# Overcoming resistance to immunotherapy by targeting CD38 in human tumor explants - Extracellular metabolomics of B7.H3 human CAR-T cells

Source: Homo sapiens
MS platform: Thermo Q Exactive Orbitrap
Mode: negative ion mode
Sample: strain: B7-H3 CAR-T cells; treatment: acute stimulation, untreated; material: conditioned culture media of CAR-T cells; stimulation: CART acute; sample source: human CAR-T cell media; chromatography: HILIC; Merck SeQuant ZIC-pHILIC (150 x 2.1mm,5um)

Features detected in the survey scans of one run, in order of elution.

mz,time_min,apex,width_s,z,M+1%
445.090,9.53,3.5e5,15,-,-
234.991,9.53,3.4e5,14,-,-
153.028,9.55,1.2e6,6,-,-
346.137,9.55,3.0e5,14,-,-
577.233,9.57,5.8e5,16,3,102
432.672,9.57,4.9e5,7,2,49
867.359,9.57,4.4e5,18,-,-
345.936,9.57,3.1e5,9,-,-
148.043,9.57,2.6e5,20,-,-
125.024,9.58,2.7e6,63,-,-
336.057,9.58,3.0e5,16,-,-
132.867,9.58,2.5e5,18,-,-
201.099,9.60,4.1e5,12,-,-
100.985,9.62,1.0e6,71,-,-
866.356,9.64,8.9e5,20,2,85
340.124,9.64,4.1e5,7,-,-
265.082,9.66,1.5e6,12,-,-
324.093,9.66,1.2e6,12,1,14
385.062,9.66,1.1e6,14,-,-
193.035,9.66,6.7e5,17,-,-
194.045,9.66,5.0e5,10,-,-
243.061,9.66,3.8e5,14,-,-
258.920,9.66,3.3e5,58,-,-
577.901,9.66,3.2e5,20,-,-
229.046,9.66,2.8e5,12,-,-
292.049,9.66,2.5e5,20,-,-
177.040,9.68,1.7e6,10,-,-
337.041,9.68,1.7e6,29,1,15
291.071,9.68,4.2e5,15,-,-
117.036,9.68,3.5e5,12,-,-
258.070,9.68,2.7e5,7,-,-
133.014,9.70,2.1e6,37,1,5
383.046,9.70,1.2e6,21,-,-
251.040,9.70,8.3e5,23,-,-
289.067,9.70,3.6e5,12,-,-
351.037,9.70,3.6e5,17,-,-
200.056,9.70,3.4e5,14,-,-
185.009,9.70,3.0e5,12,-,-
467.067,9.70,2.7e5,12,-,-
191.028,9.70,2.6e5,12,-,-
